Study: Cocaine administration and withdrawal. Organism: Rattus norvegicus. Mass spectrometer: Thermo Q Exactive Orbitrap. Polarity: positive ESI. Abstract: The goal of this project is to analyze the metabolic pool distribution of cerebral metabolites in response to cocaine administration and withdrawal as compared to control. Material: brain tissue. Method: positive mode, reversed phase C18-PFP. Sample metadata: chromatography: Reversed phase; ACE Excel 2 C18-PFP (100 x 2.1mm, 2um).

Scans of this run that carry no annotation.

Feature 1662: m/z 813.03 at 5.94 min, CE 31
417.31,100; 418.35,12

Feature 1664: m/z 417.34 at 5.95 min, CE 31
305.14,100; 227.80,10; 306.16,8; 174.91,7; 200.01,5; 325.40,5
371.59,5; 390.85,3; 361.24,3; 341.90,1; 356.13,1

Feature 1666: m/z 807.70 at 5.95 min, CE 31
707.01,100; 790.51,99; 354.14,97; 734.16,95; 661.84,91; 733.40,62
774.84,61; 726.92,60; 748.12,60; 789.42,58; 787.17,55; 737.81,53
761.57,50; 664.31,47; 655.18,46; 663.08,46; 524.84,46; 511.56,45
783.98,45; 744.73,44; 618.15,43; 788.57,42; 572.90,39; 507.19,39
478.89,38; 762.85,36; 480.20,36; 571.11,36

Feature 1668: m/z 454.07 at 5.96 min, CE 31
421.25,100; 363.91,89; 422.21,76; 435.31,76; 423.41,76; 309.12,49
281.12,42; 425.20,37; 391.41,36; 437.27,33; 436.29,32; 310.46,28
408.72,28; 364.76,27; 424.33,26; 264.98,24; 407.10,24; 350.12,23
325.05,22; 279.98,22; 342.35,21; 395.12,21; 321.21,20; 386.16,20
330.44,20; 393.12,18; 269.04,17; 399.24,16

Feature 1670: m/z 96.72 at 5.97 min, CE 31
55.07,100; 69.11,28; 79.19,23; 97.03,12

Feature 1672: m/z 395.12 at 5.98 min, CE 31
153.02,100; 264.96,25; 264.24,8

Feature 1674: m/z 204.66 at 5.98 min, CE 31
160.97,100; 187.19,75; 170.06,30; 179.02,22; 186.03,20; 173.07,14
172.05,13; 158.08,8; 159.98,7; 158.92,7; 169.17,6; 176.98,6
188.01,5; 195.79,4; 189.77,4; 168.30,3; 163.06,3; 176.14,3
121.13,3; 196.80,3; 87.17,3; 175.02,3; 144.30,3; 108.99,2
190.85,2; 134.99,2; 149.17,2; 177.85,2

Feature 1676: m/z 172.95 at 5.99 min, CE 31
141.00,100; 158.80,1

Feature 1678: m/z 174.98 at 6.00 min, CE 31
143.02,100; 160.84,1

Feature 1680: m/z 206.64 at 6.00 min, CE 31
175.02,100; 173.94,100; 163.04,67; 161.00,51; 189.13,42; 179.05,38
151.16,37; 176.99,35; 161.95,27; 164.99,19; 192.10,17; 159.98,17
133.15,16; 177.98,16; 149.02,14; 188.26,12; 192.98,10; 147.20,10
190.99,8; 123.10,7; 137.12,7; 73.19,7; 190.14,6; 171.10,6
136.07,6; 135.01,5; 95.06,5; 84.22,5

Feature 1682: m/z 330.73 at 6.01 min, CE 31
298.76,100; 297.78,29; 316.63,8; 315.79,5

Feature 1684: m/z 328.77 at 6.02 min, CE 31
296.70,100; 314.64,8; 313.83,1; 294.83,1

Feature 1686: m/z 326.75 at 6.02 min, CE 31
294.75,100; 312.61,8; 312.00,2

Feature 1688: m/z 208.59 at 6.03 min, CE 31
178.98,100; 176.98,71; 190.90,39; 165.00,17; 195.02,17; 162.90,16
167.12,14; 139.09,13; 181.10,12; 176.02,12; 189.11,10; 164.04,9
99.15,8; 138.24,6; 149.14,6; 192.26,5; 180.08,4; 193.99,3
151.08,3; 192.95,3; 208.40,3; 153.09,2; 166.09,2; 137.07,2
152.05,2; 135.00,2; 191.64,2; 124.07,2

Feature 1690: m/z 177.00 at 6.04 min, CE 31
144.95,100; 144.09,11; 162.77,2

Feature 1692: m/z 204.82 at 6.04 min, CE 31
161.05,100; 187.08,43; 179.07,24; 170.16,12; 173.06,12; 169.51,7
177.04,5; 160.03,4; 188.02,3; 163.10,3; 162.06,3; 171.87,3
186.02,3; 158.09,3; 149.14,2; 178.38,2; 159.08,2; 145.13,1
109.13,1; 174.21,1; 189.10,1

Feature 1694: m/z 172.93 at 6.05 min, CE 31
140.95,100; 158.75,1

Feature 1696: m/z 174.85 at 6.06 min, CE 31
143.06,100; 160.77,1

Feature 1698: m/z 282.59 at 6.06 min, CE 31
265.02,100; 251.01,78; 249.95,77; 236.99,41; 264.30,31; 239.04,30
222.99,30; 265.94,21; 236.06,18; 177.00,15; 209.36,15; 268.07,14
267.02,13; 253.03,12; 225.08,12; 268.98,11; 254.10,9; 255.06,9
238.09,9; 282.41,9; 247.16,8; 210.34,7; 240.01,7; 219.11,7
184.90,7; 198.78,7; 135.18,7; 241.03,6

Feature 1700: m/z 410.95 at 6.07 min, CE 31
351.07,100; 350.12,70; 393.10,58; 392.28,45; 378.31,44; 379.17,42
365.17,36; 349.23,34; 153.12,27; 363.93,25; 334.91,21; 345.24,21
368.09,19; 394.19,17; 347.26,16; 343.16,16; 382.85,15; 154.15,15
367.06,14; 348.32,13; 377.31,12; 328.26,12; 411.33,12; 317.22,11
337.04,10; 354.48,10; 395.18,10; 330.33,10

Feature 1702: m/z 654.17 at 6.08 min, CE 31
635.58,100; 621.75,99; 607.72,53; 620.36,53; 369.21,50; 636.43,40
634.29,39; 637.50,38; 622.47,38; 593.17,34; 610.69,32; 634.93,32
623.52,31; 305.42,30; 609.47,29; 371.32,24; 512.81,23; 585.16,22
569.90,21; 653.87,21; 619.40,20; 591.18,20; 543.75,20; 631.98,19
639.40,19; 643.27,19; 539.54,18; 510.34,17

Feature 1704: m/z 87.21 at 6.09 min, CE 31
55.06,100; 69.12,62; 57.18,7; 87.15,1

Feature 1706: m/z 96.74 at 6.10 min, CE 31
69.18,100; 79.21,85; 55.32,55; 87.62,15

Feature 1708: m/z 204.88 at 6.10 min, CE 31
161.03,100; 187.10,67; 178.99,27; 170.08,21; 186.10,13; 160.14,7
172.98,6; 177.03,6; 171.95,6; 169.22,5; 188.03,5; 204.79,5
159.08,4; 149.07,4; 163.06,3; 135.23,3; 176.34,3; 158.10,2
171.09,2; 162.05,2; 154.14,1; 145.13,1; 84.16,1; 109.09,1
121.13,1; 95.12,1

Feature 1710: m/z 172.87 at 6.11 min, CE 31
140.99,100; 158.80,1

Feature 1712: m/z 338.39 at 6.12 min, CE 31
321.25,100; 303.31,64; 254.27,8; 240.25,8; 268.22,7; 226.28,6
212.21,6; 163.16,5; 322.28,5; 135.10,5; 149.11,4; 304.26,4
282.27,4; 198.22,4; 191.21,4; 184.27,4; 109.11,3; 177.19,3
205.27,3; 170.23,3; 306.13,3; 142.24,3; 125.14,2; 123.18,2
111.14,2; 156.21,2; 219.23,2; 137.14,2

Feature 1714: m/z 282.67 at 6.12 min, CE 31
265.11,100; 251.13,83; 250.01,73; 236.99,34; 223.06,31; 153.09,31
247.15,24; 239.08,23; 177.07,22; 264.14,15; 236.22,14; 268.94,13
267.62,13; 266.13,13; 225.11,12; 209.11,11; 210.09,11; 238.10,10
254.15,9; 253.05,9; 233.26,8; 255.08,8; 266.86,8; 240.15,7
245.80,7; 195.05,6; 211.08,6; 174.27,6

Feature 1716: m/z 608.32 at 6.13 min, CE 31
591.21,100; 590.43,22; 559.54,11; 589.40,7; 323.27,2; 558.67,2
574.88,1; 577.50,1; 576.42,1

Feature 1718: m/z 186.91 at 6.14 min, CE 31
169.09,100; 155.12,69; 168.28,35; 154.18,27; 170.04,21; 123.17,16
141.09,13; 142.98,12; 111.15,10; 151.20,9; 159.06,8; 142.00,8
129.18,8; 127.18,6; 126.05,6; 140.13,5; 158.14,5; 152.20,5
145.16,4; 171.03,4; 157.22,3; 116.24,3; 187.06,3; 110.15,3
172.91,3; 150.48,3; 136.96,3; 153.35,3

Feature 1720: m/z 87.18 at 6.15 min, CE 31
55.07,100; 69.15,48; 57.12,10; 56.12,1; 87.21,1

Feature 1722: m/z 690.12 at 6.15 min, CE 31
671.63,100; 657.60,100; 658.53,60; 656.84,33; 644.31,32; 672.67,32
609.51,27; 616.11,26; 613.48,26; 670.16,23; 679.75,22; 545.23,21
629.70,21; 643.55,21; 639.42,21; 670.80,20; 645.91,17; 316.33,17
535.51,17; 433.04,17; 647.20,17; 623.52,16; 655.05,16; 678.22,16
369.18,16; 652.89,16; 632.35,15; 432.20,14

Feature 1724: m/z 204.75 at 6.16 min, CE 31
160.97,100; 187.09,89; 186.12,31; 179.06,25; 170.06,25; 171.99,15
168.97,8; 160.07,6; 157.93,6; 177.06,6; 173.05,6; 159.01,4
149.10,4; 178.42,4; 187.99,3; 162.05,3; 145.24,3; 204.95,3
163.00,3; 96.17,2; 175.99,2; 195.00,2; 193.02,2; 144.25,2
175.03,2; 196.05,1; 190.07,1; 84.15,1

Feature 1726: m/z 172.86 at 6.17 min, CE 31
141.05,100; 158.80,1

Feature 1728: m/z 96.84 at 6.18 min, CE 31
55.10,100; 69.14,39

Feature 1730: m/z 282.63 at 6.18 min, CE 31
265.09,100; 251.03,73; 249.97,51; 237.03,39; 264.23,28; 223.07,25
253.07,21; 239.09,21; 247.16,20; 176.97,18; 225.06,16; 254.95,15
153.19,14; 267.34,14; 236.08,14; 266.13,13; 238.08,12; 268.60,12
253.99,11; 209.23,9; 207.21,8; 210.22,8; 222.34,8; 241.15,8
211.07,8; 220.01,7; 252.16,7; 282.65,7

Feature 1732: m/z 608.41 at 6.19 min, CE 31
591.23,100; 590.48,30; 559.50,10; 558.40,2; 575.22,2; 589.00,1

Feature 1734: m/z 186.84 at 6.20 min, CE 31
155.10,100; 169.08,79; 170.13,22; 168.14,21; 143.09,19; 154.01,18
127.16,15; 141.08,14; 159.03,13; 111.11,12; 142.01,12; 129.07,9
126.09,7; 140.21,6; 151.27,6; 123.28,6; 157.08,6; 116.21,5
186.84,5; 110.14,5; 137.20,5; 145.24,5; 152.06,4; 173.02,4
158.00,4; 109.19,4; 156.15,4; 150.59,3

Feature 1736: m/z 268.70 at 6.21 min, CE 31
251.12,100; 236.02,80; 237.11,78; 223.04,63; 224.98,59; 250.13,53
222.03,30; 239.11,23; 233.32,22; 226.10,21; 253.27,21; 240.09,20
241.01,18; 254.01,17; 223.95,16; 191.10,14; 227.06,12; 209.12,12
185.23,9; 235.00,9; 238.11,9; 194.10,9; 255.00,9; 251.93,8
213.12,8; 182.19,7; 205.28,7; 207.26,7

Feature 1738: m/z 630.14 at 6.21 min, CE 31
341.32,100; 597.12,76; 611.79,61; 611.04,49; 342.39,44; 612.80,33
583.12,27; 599.03,18; 614.63,17; 613.60,16; 569.09,16; 597.99,14
562.96,14; 581.88,14; 467.29,14; 387.68,13; 583.77,13; 264.17,13
580.95,13; 345.31,13; 618.40,12; 574.83,12; 347.09,12; 502.92,11
322.93,11; 571.07,11; 573.76,10; 494.82,10

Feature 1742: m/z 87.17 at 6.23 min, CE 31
55.11,100; 69.07,61; 57.18,8; 87.20,3; 59.19,1

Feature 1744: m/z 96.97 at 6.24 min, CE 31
55.13,100; 69.04,53; 79.11,45; 96.83,29; 70.27,16

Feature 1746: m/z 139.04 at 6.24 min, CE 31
121.07,100; 107.04,67; 139.07,14; 125.01,12

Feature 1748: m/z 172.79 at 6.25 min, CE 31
141.09,100; 140.07,5; 158.85,1

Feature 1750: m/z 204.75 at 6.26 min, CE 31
160.97,100; 187.08,64; 186.08,34; 178.99,31; 171.97,19; 170.02,17
172.99,14; 160.13,10; 169.15,9; 177.10,9; 174.98,8; 158.08,6
149.07,6; 159.06,5; 174.03,5; 191.00,4; 188.02,4; 162.06,4
188.94,4; 176.06,4; 163.05,4; 205.01,3; 193.02,3; 190.03,3
126.06,2; 195.17,2; 144.16,2; 60.09,2

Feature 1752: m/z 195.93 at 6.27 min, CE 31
163.94,100; 181.61,2; 178.04,1

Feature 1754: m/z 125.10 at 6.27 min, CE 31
107.03,100; 93.09,12; 124.99,11

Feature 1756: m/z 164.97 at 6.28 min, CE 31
132.98,100; 132.01,81; 133.95,46; 118.03,18; 149.90,4; 135.04,2
150.99,2; 119.09,2; 105.02,1

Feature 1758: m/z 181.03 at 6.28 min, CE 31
148.98,100; 134.13,85; 133.17,49; 135.10,23; 163.07,7; 161.97,4
147.96,2; 151.08,2; 132.11,2; 152.00,2; 161.06,2; 153.11,2
136.11,2; 166.35,1; 150.02,1; 164.96,1; 166.98,1

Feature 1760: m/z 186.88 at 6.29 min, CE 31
169.03,100; 155.07,59; 153.90,57; 168.11,38; 143.06,36; 170.01,30
140.11,20; 141.04,20; 159.05,19; 157.02,19; 187.03,15; 158.01,15
142.05,14; 144.07,14; 126.11,13; 111.03,10; 156.00,9; 139.24,9
127.07,9; 172.04,8; 151.17,7; 173.02,7; 145.06,7; 152.21,6
159.99,6; 171.17,5; 146.19,5; 129.10,4

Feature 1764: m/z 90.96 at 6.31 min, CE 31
72.20,100; 73.06,29; 62.19,27; 74.13,24; 59.07,11; 59.96,4
63.35,2; 61.11,2

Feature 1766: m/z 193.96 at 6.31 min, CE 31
161.94,100; 175.04,54; 149.06,42; 160.95,37; 165.07,37; 147.02,24
163.07,17; 176.10,16; 135.16,14; 177.12,11; 166.17,11; 151.05,10
150.10,9; 167.07,8; 148.09,6; 134.27,6; 121.09,6; 180.10,6
164.46,5; 133.07,5; 109.32,5; 137.11,5; 178.23,5; 183.03,4
119.11,4; 179.31,4; 152.05,4; 123.16,3
